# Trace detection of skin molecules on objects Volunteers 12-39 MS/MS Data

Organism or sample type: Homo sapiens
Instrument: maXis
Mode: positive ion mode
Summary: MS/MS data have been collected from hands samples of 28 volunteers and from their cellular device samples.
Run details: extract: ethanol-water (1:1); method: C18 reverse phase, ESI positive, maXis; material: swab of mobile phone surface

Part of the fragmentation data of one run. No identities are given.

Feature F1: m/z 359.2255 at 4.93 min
151.0740:822,
155.0645:582,
164.0947:784,
191.1397:645,
232.0795:645,
255.2449:645,
287.1551:632,
301.2203:834,
324.1972:607,
327.6581:632,
339.1584:999,
339.1976:657,
339.6776:594,
357.2006:607

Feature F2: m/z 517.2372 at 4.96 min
111.0440:425,
155.0691:614,
173.0809:999,
174.0820:350,
175.0971:272,
217.1131:285,
249.2291:245,
328.1479:263,
337.2411:245,
345.1885:254,
373.2374:245,
377.2407:254,
391.2372:245,
498.2870:416

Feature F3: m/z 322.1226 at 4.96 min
99.0742:192,
137.0902:192,
138.0909:200,
150.0614:207,
151.1131:219,
155.0697:799,
165.0820:200,
171.1338:479,
229.1232:192,
252.0890:264,
259.0674:192,
273.0600:366,
291.0741:222,
322.1184:999

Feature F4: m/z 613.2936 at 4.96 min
173.0846:212,
206.1630:269,
313.1116:221,
315.0500:217,
335.1883:226,
359.1541:226,
385.1212:259,
429.2166:221,
522.2307:254,
537.2772:217,
545.3555:236,
592.2272:226,
610.3109:217,
613.2851:999

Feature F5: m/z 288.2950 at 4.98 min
88.0755:754,
106.0901:754,
111.1198:736,
151.1449:701,
162.9301:649,
173.1108:789,
192.7736:719,
194.2037:719,
196.9151:841,
212.0377:701,
231.9706:789,
233.1564:736,
252.0942:999,
286.2899:911

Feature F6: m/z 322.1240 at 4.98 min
81.0333:335,
95.0483:323,
112.0504:311,
125.0965:323,
127.1108:323,
141.1290:275,
155.0711:550,
157.1592:293,
180.1165:305,
194.1273:299,
205.1592:281,
242.8628:335,
289.1367:311,
322.1213:999

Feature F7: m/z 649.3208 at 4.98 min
155.0689:644,
173.0795:478,
213.1714:212,
217.1070:999,
217.1355:220,
259.1140:228,
299.1533:239,
330.9241:220,
339.1568:278,
387.2159:235,
389.1819:231,
562.2492:220,
591.7676:231,
627.4840:266

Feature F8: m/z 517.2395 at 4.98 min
83.0524:535,
111.0453:841,
155.0705:692,
161.0546:491,
173.0820:561,
174.0879:491,
217.1472:482,
242.1444:561,
345.1699:500,
347.6998:684,
365.1486:517,
432.2543:482,
514.2969:596,
515.2814:999

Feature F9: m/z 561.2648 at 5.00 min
111.0494:230,
112.0504:220,
117.0927:184,
155.0705:850,
156.0754:294,
163.1308:184,
173.0403:209,
173.0800:999,
217.1075:330,
218.1119:206,
245.1429:198,
345.1534:241,
515.1724:177,
558.2829:181

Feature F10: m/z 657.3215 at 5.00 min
110.1096:481,
205.1422:536,
227.1260:527,
239.1367:500,
292.0998:509,
318.9803:463,
339.1640:999,
349.1030:463,
366.2820:555,
405.2055:546,
501.8006:472,
594.8582:490,
636.3273:472,
655.4066:713

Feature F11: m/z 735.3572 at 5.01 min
155.0680:232,
173.0777:999,
319.1935:211,
345.1551:259,
346.1574:269,
373.1710:252,
373.1936:382,
389.1859:194,
417.2114:280,
517.2191:198,
589.2828:385,
717.3470:348,
718.3596:273,
732.3794:297

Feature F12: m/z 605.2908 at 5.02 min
89.0225:103,
137.0569:118,
155.0699:494,
173.0831:466,
174.0847:118,
217.1049:468,
218.1084:101,
259.1655:100,
317.1010:106,
331.1958:96,
389.1876:162,
433.1980:116,
452.2688:103,
605.2822:999

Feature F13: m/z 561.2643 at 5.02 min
111.0445:213,
155.0704:999,
166.1059:157,
173.0819:557,
174.0867:249,
175.0726:151,
217.1118:243,
262.1481:193,
306.1348:176,
322.1137:182,
342.2412:162,
397.2116:165,
524.2851:162,
559.3258:207

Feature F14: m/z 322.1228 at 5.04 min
106.0782:529,
125.1367:517,
155.0678:600,
157.0721:529,
172.1573:788,
185.0365:623,
186.0849:634,
251.0832:999,
251.1797:611,
255.0553:576,
273.0748:564,
281.1386:634,
285.1440:623,
320.1487:541

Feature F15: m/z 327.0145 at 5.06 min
95.0891:163,
98.9844:999,
109.1000:147,
114.1336:139,
117.0735:160,
121.1011:136,
174.9921:270,
176.9875:270,
237.0780:139,
244.8319:139,
250.9998:248,
253.0028:254,
267.2698:136,
287.1320:152

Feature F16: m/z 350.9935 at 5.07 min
98.1086:98,
121.1053:101,
187.1088:101,
261.1603:104,
272.9802:318,
274.9788:142,
276.1812:228,
293.0249:124,
322.6739:99,
335.2539:98,
337.0076:99,
348.9908:999,
349.0449:109,
349.1912:146

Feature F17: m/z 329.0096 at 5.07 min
98.9844:999,
147.1234:154,
174.9926:312,
176.9884:156,
208.8874:141,
220.0934:174,
227.1199:151,
245.0775:141,
250.9997:264,
252.0027:136,
252.9964:601,
287.1317:136,
293.0998:166,
300.0965:136

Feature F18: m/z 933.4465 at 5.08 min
257.0981:666,
280.2754:722,
317.1183:666,
473.2326:764,
601.2385:694,
611.2908:749,
630.3217:680,
658.2742:999,
674.3143:764,
689.3077:805,
700.3074:930,
700.3350:874,
788.6583:764,
908.3767:708

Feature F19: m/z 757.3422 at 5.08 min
227.1229:309,
317.1644:293,
369.1531:351,
385.1387:309,
386.7270:314,
455.1954:303,
541.2396:450,
586.2475:277,
611.2726:309,
753.4971:612,
754.5053:999,
755.3814:361,
755.4213:277,
755.4982:445

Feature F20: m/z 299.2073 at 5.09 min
97.1027:528,
110.1013:528,
113.1456:539,
135.1137:562,
145.0993:999,
155.0696:651,
155.1414:595,
243.0364:685,
257.2519:741,
279.1313:584,
280.2321:629,
282.2364:606,
297.1720:595,
297.2268:640

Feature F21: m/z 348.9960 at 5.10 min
98.9839:626,
139.0178:999,
149.0229:504,
155.1041:525,
215.0258:686,
227.2006:504,
255.0040:495,
278.1882:495,
284.1603:595,
289.1521:535,
310.1731:565,
311.1510:636,
325.8965:504,
328.1369:495

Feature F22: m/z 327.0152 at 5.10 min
98.9834:999,
121.0986:78,
167.1837:82,
174.9936:353,
176.9895:169,
189.0258:85,
246.0838:91,
251.0023:418,
252.9902:83,
285.2823:110,
285.3079:88,
286.9663:79,
288.1400:83,
325.2758:136

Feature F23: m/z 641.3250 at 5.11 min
177.1158:666,
191.1259:666,
215.1356:707,
275.1715:694,
351.6672:805,
354.1815:666,
364.2027:707,
381.1545:930,
428.7879:999,
437.2960:666,
550.9747:680,
621.2325:680,
628.4951:694,
638.2808:805

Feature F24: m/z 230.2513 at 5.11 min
153.0922:179,
194.1647:81,
200.1596:179,
212.2402:179,
213.2438:188,
219.0912:175,
230.2492:999

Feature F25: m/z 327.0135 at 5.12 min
80.9777:120,
98.9829:999,
116.9893:120,
119.0850:162,
139.0366:147,
149.0982:137,
155.0695:132,
174.9930:553,
175.9977:132,
243.0238:140,
245.0648:125,
250.9990:179,
253.0026:189,
285.2767:157

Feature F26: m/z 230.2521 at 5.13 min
176.9544:363,
183.0910:945,
185.1823:672,
188.0810:890,
192.0783:690,
192.9143:618,
194.1620:799,
199.0667:999,
211.1033:490,
213.2439:672,
222.0713:599

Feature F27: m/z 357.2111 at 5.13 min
107.0511:290,
132.0499:290,
136.0838:369,
189.0805:347,
217.0767:347,
254.2425:999,
254.2647:326,
268.1640:376,
273.1170:376,
293.2106:326,
299.2061:411,
326.6905:347,
346.2808:298,
355.1926:369

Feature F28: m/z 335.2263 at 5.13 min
102.0755:361,
109.1185:331,
165.1279:481,
199.1517:391,
235.0639:406,
245.0617:999,
245.0835:353,
268.1803:346,
270.1913:361,
271.2096:713,
278.0954:375,
289.2142:818,
291.2809:413,
333.1951:466

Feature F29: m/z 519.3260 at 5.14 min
91.0356:679,
127.0703:666,
151.1008:653,
155.0645:666,
217.1119:743,
265.1440:666,
268.2194:628,
442.4971:692,
455.3180:743,
489.7917:743,
494.1585:717,
498.9880:756,
499.1442:897,
517.3546:999

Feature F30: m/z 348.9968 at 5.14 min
97.0263:707,
139.0155:561,
144.1118:585,
146.0520:622,
200.1063:634,
253.0834:682,
265.0891:719,
270.1510:731,
272.9791:865,
274.9837:999,
285.1830:573,
287.2327:682,
333.2017:780,
347.2217:597

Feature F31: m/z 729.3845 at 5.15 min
188.1029:460,
249.1726:460,
288.1332:452,
423.3453:443,
457.2267:469,
488.1254:478,
500.1845:469,
505.2744:443,
635.3491:460,
654.2291:816,
657.2888:617,
657.3187:999,
683.2571:443,
726.4695:643

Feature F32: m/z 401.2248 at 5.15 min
83.0832:63,
97.0999:72,
111.0435:159,
129.0542:385,
148.8628:67,
183.1025:316,
191.1617:71,
201.1141:999,
202.1163:89,
205.1847:63,
227.0659:63,
288.0927:60,
329.1641:185,
350.1178:60

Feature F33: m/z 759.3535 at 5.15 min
163.0748:631,
201.1090:736,
226.9730:670,
227.1318:670,
255.1089:736,
325.1182:618,
429.0847:591,
453.7241:710,
626.0351:670,
663.3809:763,
689.9216:776,
721.4040:644,
757.3157:644,
757.3518:999

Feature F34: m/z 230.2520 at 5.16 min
95.0851:216,
155.1413:327,
158.9618:284,
176.1486:216,
195.1442:179,
203.0227:259,
215.0599:166,
215.1357:290,
220.2349:321,
230.2492:999

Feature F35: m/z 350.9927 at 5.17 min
98.9832:778,
171.1203:896,
183.0723:749,
206.0831:764,
221.0917:822,
224.9583:837,
241.1922:778,
245.1429:764,
251.1585:749,
293.0010:778,
310.1384:852,
348.9880:999,
349.0851:778,
349.1624:881

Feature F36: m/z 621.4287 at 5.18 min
100.0584:419,
111.0486:419,
118.0933:434,
129.0551:999,
333.1418:419,
401.2191:610,
432.2709:450,
473.2802:572,
479.3127:480,
529.5706:450,
618.6881:419,
619.2950:412,
619.3425:572,
619.3891:442

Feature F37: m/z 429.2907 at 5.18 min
116.9894:658,
197.0295:670,
230.1358:585,
279.1579:658,
303.0906:645,
316.1523:707,
344.2229:707,
371.1352:609,
385.1096:633,
387.2238:999,
393.2972:682,
395.2360:731,
400.1495:670,
427.1675:645

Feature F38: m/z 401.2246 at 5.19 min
101.0589:249,
111.0430:543,
129.0538:947,
133.0896:138,
147.0621:282,
183.1009:418,
201.1114:999,
202.1199:180,
272.1161:133,
292.1170:161,
305.1961:147,
311.1499:218,
328.1809:152,
329.1607:731

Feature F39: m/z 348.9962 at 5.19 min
93.0735:390,
98.9793:368,
129.0916:421,
216.1347:338,
227.2041:360,
272.9756:721,
273.9793:368,
275.0369:466,
280.9453:346,
296.1551:428,
305.1996:398,
333.1948:338,
347.2164:646,
348.9915:999

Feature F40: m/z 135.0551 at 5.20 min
89.6051:853,
107.9420:999,
109.6741:731,
124.5301:853

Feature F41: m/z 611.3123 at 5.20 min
117.0928:348,
175.1426:337,
193.0445:348,
211.0892:417,
293.1183:320,
357.2390:348,
377.2520:325,
423.1978:571,
433.2518:382,
437.2071:999,
453.6867:308,
597.3349:314,
608.3693:497,
609.3936:348

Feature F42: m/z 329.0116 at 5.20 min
98.9853:999,
113.0653:231,
155.1143:227,
174.9906:602,
176.9914:366,
193.0031:205,
227.0543:205,
230.2386:209,
251.0127:231,
252.9967:362,
263.9769:201,
288.1371:222,
293.1171:236,
327.2233:222

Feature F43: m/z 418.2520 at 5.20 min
97.9867:394,
101.0588:416,
129.0565:561,
130.0627:452,
135.1208:430,
201.1134:999,
229.0874:394,
239.0785:365,
277.1417:401,
322.9566:387,
329.1543:635,
351.1685:350,
401.2158:787,
404.1537:357

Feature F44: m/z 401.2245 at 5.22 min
101.0574:138,
111.0438:405,
129.0543:672,
129.0778:71,
147.0637:162,
153.0874:76,
155.1026:115,
183.1022:273,
187.1006:80,
201.0752:71,
201.1111:999,
202.1159:203,
255.1577:125,
329.1584:190

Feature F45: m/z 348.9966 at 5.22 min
95.0793:574,
208.8816:586,
225.1373:597,
231.1354:586,
262.1671:528,
263.0758:586,
273.1533:574,
274.9725:999,
282.1260:632,
295.0708:528,
298.1188:666,
308.1802:781,
333.1743:563,
333.2106:620

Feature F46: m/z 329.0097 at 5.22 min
98.9839:999,
107.9728:197,
176.9878:586,
189.1189:237,
196.1150:257,
197.1160:193,
211.1062:225,
229.0906:221,
252.9958:297,
259.2132:201,
295.1425:241,
311.2164:381,
327.1653:197,
327.2384:229

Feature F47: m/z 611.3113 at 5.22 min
107.0841:180,
117.0970:188,
213.1395:191,
219.1032:222,
289.1062:180,
313.2629:218,
363.1714:191,
402.2166:188,
413.2225:195,
423.2040:226,
424.2132:180,
608.3727:256,
609.3046:249,
611.3039:999

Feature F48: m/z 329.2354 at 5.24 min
98.9834:999,
120.9566:193,
170.2185:182,
174.9925:367,
176.9802:397,
223.1660:189,
245.1487:201,
251.0120:193,
252.9951:185,
270.0919:197,
309.1371:174,
311.2221:182,
312.2778:201,
329.2323:878

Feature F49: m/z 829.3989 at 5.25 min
257.0690:601,
323.1594:511,
369.1544:999,
413.1644:601,
441.1968:522,
462.1409:500,
483.2077:874,
523.3007:579,
557.2142:579,
586.2533:942,
588.4335:738,
747.3394:568,
827.3348:522,
827.5572:692

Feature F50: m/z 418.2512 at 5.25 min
121.0416:441,
145.0705:585,
201.1147:954,
203.1217:585,
217.1059:702,
300.1580:513,
303.1629:459,
358.1707:459,
381.2087:531,
383.2459:450,
400.2762:504,
401.2301:999,
415.2741:441,
416.3081:450

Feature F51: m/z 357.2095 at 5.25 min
121.1161:323,
132.0269:269,
137.1017:311,
159.0668:341,
159.1145:347,
163.0771:329,
199.1171:305,
217.8419:317,
240.2292:287,
272.1121:317,
327.1001:281,
355.2375:383,
355.3091:335,
357.2041:999

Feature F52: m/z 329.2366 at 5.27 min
98.9859:999,
100.9894:363,
127.1084:345,
146.0254:309,
157.0818:273,
174.9890:515,
176.9914:333,
179.1062:285,
189.1625:327,
247.1206:297,
252.9936:303,
261.7098:315,
305.1121:285,
327.2118:285

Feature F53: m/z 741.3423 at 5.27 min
129.0597:440,
226.9399:373,
238.0797:410,
313.0762:410,
367.7864:388,
522.4324:388,
553.2269:380,
570.2383:380,
585.3314:373,
595.2938:484,
621.1432:402,
676.7177:410,
685.2750:395,
739.4448:999

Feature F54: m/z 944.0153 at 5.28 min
314.1503:999,
315.1945:781,
329.0994:799,
411.1591:817,
429.1628:963,
489.8269:799,
531.2554:817,
568.1772:963,
601.2379:817,
670.4108:872,
768.5762:763,
803.4191:854,
832.6240:817,
870.5629:944

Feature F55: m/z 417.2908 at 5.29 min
110.0616:439,
111.0443:735,
129.0581:415,
201.1125:791,
214.9229:424,
219.1327:464,
220.0993:495,
292.1642:424,
307.1583:487,
329.1577:511,
401.2207:999,
406.7039:543,
415.2062:695,
415.2972:759

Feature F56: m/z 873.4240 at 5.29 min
174.0855:645,
197.0435:572,
378.1829:621,
417.2221:609,
428.7060:658,
441.2017:585,
446.1905:645,
483.2104:840,
511.2253:585,
639.3065:731,
655.2826:792,
824.2967:597,
862.9352:585,
871.4359:999

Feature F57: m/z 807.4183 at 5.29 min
102.0715:349,
111.0402:325,
173.0806:999,
201.1109:674,
217.1107:479,
254.1602:349,
345.1665:443,
373.1891:402,
393.2998:325,
417.2162:745,
417.2709:337,
421.2246:384,
589.2700:491,
789.3893:538

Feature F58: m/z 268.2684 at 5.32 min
95.0813:699,
109.1020:816,
135.0790:933,
149.0983:666,
171.2218:683,
173.1475:733,
180.0765:999,
205.1991:882,
211.2075:933,
224.0615:566,
227.0631:683,
245.0838:933,
249.1759:749,
249.2575:566

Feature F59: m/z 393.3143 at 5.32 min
109.1061:387,
126.0522:325,
126.0704:400,
215.1854:306,
221.1095:350,
232.0706:300,
268.2612:743,
283.1650:456,
290.2534:456,
335.3032:999,
336.3051:587,
344.1529:356,
350.1143:350,
391.2453:350

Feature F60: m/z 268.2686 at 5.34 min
83.0814:811,
85.0946:811,
95.0851:848,
97.0615:924,
98.9792:547,
110.1033:660,
111.1156:603,
149.1347:754,
160.0064:848,
181.1213:848,
228.0619:999,
232.1978:848,
250.1875:904,
266.1879:660

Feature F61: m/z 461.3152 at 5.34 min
171.0942:116,
229.0811:65,
257.0469:69,
278.1718:75,
355.7065:63,
367.1158:64,
391.1703:76,
392.1581:113,
393.3135:182,
395.1725:63,
440.2263:61,
459.2628:129,
459.3269:105,
461.3090:999

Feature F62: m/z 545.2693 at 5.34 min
111.0413:292,
129.0526:295,
155.0711:665,
173.0820:999,
174.0828:298,
199.0986:235,
201.1108:265,
217.1056:193,
314.1223:171,
345.1507:403,
527.3503:214,
542.3079:211,
542.8228:295,
543.3207:190

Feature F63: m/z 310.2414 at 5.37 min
82.0767:133,
85.0994:185,
99.1147:159,
113.1319:188,
119.0830:165,
142.9359:295,
165.0898:159,
190.0088:152,
197.0547:136,
249.0942:156,
268.2675:328,
289.1604:152,
290.1860:182,
310.2383:999

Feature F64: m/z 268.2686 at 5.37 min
100.1201:854,
125.0965:636,
141.1267:418,
187.1061:636,
195.1777:618,
211.2046:727,
223.2020:636,
226.1051:636,
226.2517:817,
231.1143:781,
235.9095:600,
246.1028:999,
246.9364:454,
263.1147:799

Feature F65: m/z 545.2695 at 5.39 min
89.0589:199,
99.0485:220,
173.0801:999,
175.0788:213,
177.1372:217,
187.1170:199,
345.1583:725,
431.7915:199,
456.8559:220,
481.1999:220,
542.2376:498,
542.3226:199,
542.7372:373,
543.3176:320

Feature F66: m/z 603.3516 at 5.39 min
125.0913:198,
171.0973:367,
173.0819:234,
227.1275:621,
228.1330:172,
397.2181:629,
415.2326:999,
416.2495:336,
545.2787:178,
550.3221:178,
585.3199:322,
589.2964:353,
590.2951:240,
600.2859:231

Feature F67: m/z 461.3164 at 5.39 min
85.0653:609,
151.1181:707,
173.1344:585,
191.1069:621,
213.9620:658,
245.1385:646,
314.1084:621,
348.9767:621,
373.1301:585,
414.1571:999,
415.9235:597,
454.2075:621,
459.2212:621,
459.2602:939

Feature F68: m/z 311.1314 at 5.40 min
85.1075:285,
99.1169:274,
121.0747:309,
142.9396:820,
193.0996:309,
211.2364:274,
212.1362:321,
238.0463:262,
239.1029:327,
250.0902:345,
268.2628:999,
289.0185:327,
293.2156:250,
309.2035:303

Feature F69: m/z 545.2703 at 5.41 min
93.0235:143,
111.0448:197,
113.1308:158,
129.0606:169,
155.0684:158,
173.0815:999,
208.1007:174,
217.1062:140,
219.1121:138,
227.1470:140,
375.1996:153,
416.2155:138,
542.2402:169,
542.7245:238

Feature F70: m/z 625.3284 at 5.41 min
165.0975:95,
211.0903:101,
211.1526:109,
283.1425:111,
336.1378:93,
420.2743:99,
437.2219:192,
475.2118:101,
488.1433:103,
495.1807:107,
600.2736:109,
622.4202:124,
623.3375:159,
625.3191:999

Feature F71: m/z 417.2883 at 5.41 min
111.0423:102,
119.0865:374,
120.0851:95,
129.0518:85,
209.8802:88,
240.9360:92,
252.1227:87,
277.1183:90,
317.2247:107,
373.1378:87,
401.2164:114,
415.2012:109,
415.2384:141,
417.2841:999

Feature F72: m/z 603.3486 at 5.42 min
125.1014:312,
169.0869:448,
173.0771:427,
189.1095:421,
217.1026:411,
227.1317:999,
397.2157:978,
398.2266:343,
415.2290:791,
416.2423:494,
567.3141:661,
585.3280:562,
589.2918:723,
601.2643:437

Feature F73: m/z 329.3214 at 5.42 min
129.0531:31,
131.0897:30,
151.8205:27,
168.0722:35,
177.1716:27,
181.1226:27,
215.2000:27,
228.0890:27,
268.2634:898,
269.2650:106,
270.2651:44,
327.2019:35,
327.2338:30,
329.3167:999

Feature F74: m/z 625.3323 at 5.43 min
155.0721:617,
171.0969:703,
191.1151:580,
211.0948:851,
282.1863:691,
306.1728:592,
311.1304:641,
437.2108:999,
439.1949:604,
474.2715:802,
494.1678:777,
545.2722:641,
621.4018:604,
622.3961:654

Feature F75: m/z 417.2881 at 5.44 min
91.0547:113,
119.0870:351,
120.0854:113,
135.0744:115,
150.0858:97,
183.0777:110,
189.0342:99,
210.8955:137,
281.1317:104,
311.1514:126,
351.1905:113,
393.1947:124,
415.2054:122,
417.2838:999

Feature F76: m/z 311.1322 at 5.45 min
85.1019:169,
99.1199:222,
105.0707:169,
113.1286:213,
127.1456:165,
142.9373:999,
152.1244:177,
161.1682:230,
165.1357:153,
179.1410:173,
253.2891:193,
268.2644:874,
295.2211:181,
309.2039:201

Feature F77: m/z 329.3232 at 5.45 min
95.0870:55,
147.1199:50,
151.0691:55,
155.0646:52,
211.2010:63,
220.0904:45,
236.0530:46,
236.1477:47,
243.0363:48,
243.7282:43,
268.2647:999,
269.2660:226,
270.2734:71,
329.3188:560

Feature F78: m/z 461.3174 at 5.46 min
111.1177:608,
123.0630:586,
161.0647:643,
263.1178:620,
271.2144:586,
288.8932:597,
289.1570:746,
296.1410:643,
337.1353:608,
342.1672:689,
363.6832:620,
391.1444:999,
406.7399:678,
414.1505:815

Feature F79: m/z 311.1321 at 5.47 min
97.0674:370,
99.1117:265,
113.1286:321,
139.1492:265,
142.9368:999,
144.9353:487,
175.0813:265,
183.2175:302,
268.2607:549,
281.1181:339,
306.6773:271,
309.1425:339,
309.1973:327,
309.2353:265

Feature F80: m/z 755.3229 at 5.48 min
212.1563:539,
263.2048:559,
283.0988:490,
325.1289:539,
327.2119:490,
385.1481:669,
463.2535:490,
492.2242:529,
557.2225:599,
583.2313:959,
583.2801:579,
618.2822:569,
752.4646:999,
753.4746:589

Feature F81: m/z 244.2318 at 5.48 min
127.1017:294,
189.1161:940,
199.0864:999,
209.0540:587,
214.1451:920,
226.1797:803,
226.2116:842,
227.2096:822,
228.2030:627,
232.9741:862

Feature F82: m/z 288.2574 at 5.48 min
88.0773:227,
89.0768:279,
95.9655:279,
106.0863:791,
107.0922:279,
113.0651:260,
120.9543:221,
156.8875:227,
169.1023:279,
211.9160:221,
227.2085:428,
251.2076:272,
270.2471:428,
288.2545:999

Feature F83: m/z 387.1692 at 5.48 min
136.9206:344,
155.0695:235,
173.0793:214,
195.9673:222,
208.1005:403,
249.1443:248,
295.1390:222,
305.1104:269,
308.8612:248,
341.1277:999,
341.3178:264,
345.1235:323,
359.1379:277,
364.1599:353

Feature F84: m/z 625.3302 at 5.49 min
163.0747:443,
197.1243:443,
217.1092:443,
423.0998:443,
429.2865:475,
437.2194:540,
484.7831:507,
507.2809:564,
591.3369:491,
621.3920:572,
622.3882:999,
623.1176:668,
623.3447:443,
623.3791:604

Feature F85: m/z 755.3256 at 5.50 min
177.0472:269,
215.1270:237,
275.1553:256,
386.1477:237,
399.2470:237,
411.1614:409,
454.2540:237,
474.8909:237,
557.2108:316,
583.2390:279,
590.4575:246,
609.2533:427,
753.3484:409,
753.4670:999

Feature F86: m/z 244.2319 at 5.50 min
95.0870:536,
156.1760:579,
165.1639:680,
182.2230:753,
208.1838:420,
221.0060:593,
226.1679:651,
226.2068:536,
226.2337:666,
227.2064:999

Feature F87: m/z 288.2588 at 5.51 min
89.0581:500,
95.0871:476,
106.0843:999,
107.0841:616,
109.0189:151,
120.9543:348,
124.1176:395,
125.1366:627,
157.0495:279,
227.1995:895,
249.9172:604,
267.1980:337,
271.2439:348,
276.1095:558

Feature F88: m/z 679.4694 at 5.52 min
118.0459:868,
177.1109:934,
201.1190:901,
243.1329:803,
339.2826:885,
363.1713:852,
368.1078:852,
517.3057:786,
537.2644:819,
543.2780:950,
545.3472:786,
607.3843:934,
635.4205:852,
677.4131:999

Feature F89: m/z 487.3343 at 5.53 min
138.8869:845,
185.1259:640,
187.0928:730,
189.0864:692,
215.1828:755,
244.2287:679,
273.1505:640,
452.1760:819,
463.8967:730,
484.2458:781,
484.3027:704,
484.7905:833,
485.1345:666,
485.2863:999

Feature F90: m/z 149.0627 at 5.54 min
88.9831:176,
90.9770:184,
90.9922:184,
105.0118:133,
105.0341:188,
106.1397:55,
131.9976:102,
149.0604:999

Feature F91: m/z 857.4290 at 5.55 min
257.1239:430,
311.1244:560,
343.1285:504,
348.1825:430,
401.2646:430,
437.1432:486,
441.1970:458,
591.3090:532,
637.3668:458,
654.7593:430,
699.3758:495,
818.9568:486,
855.4254:542,
855.5446:999
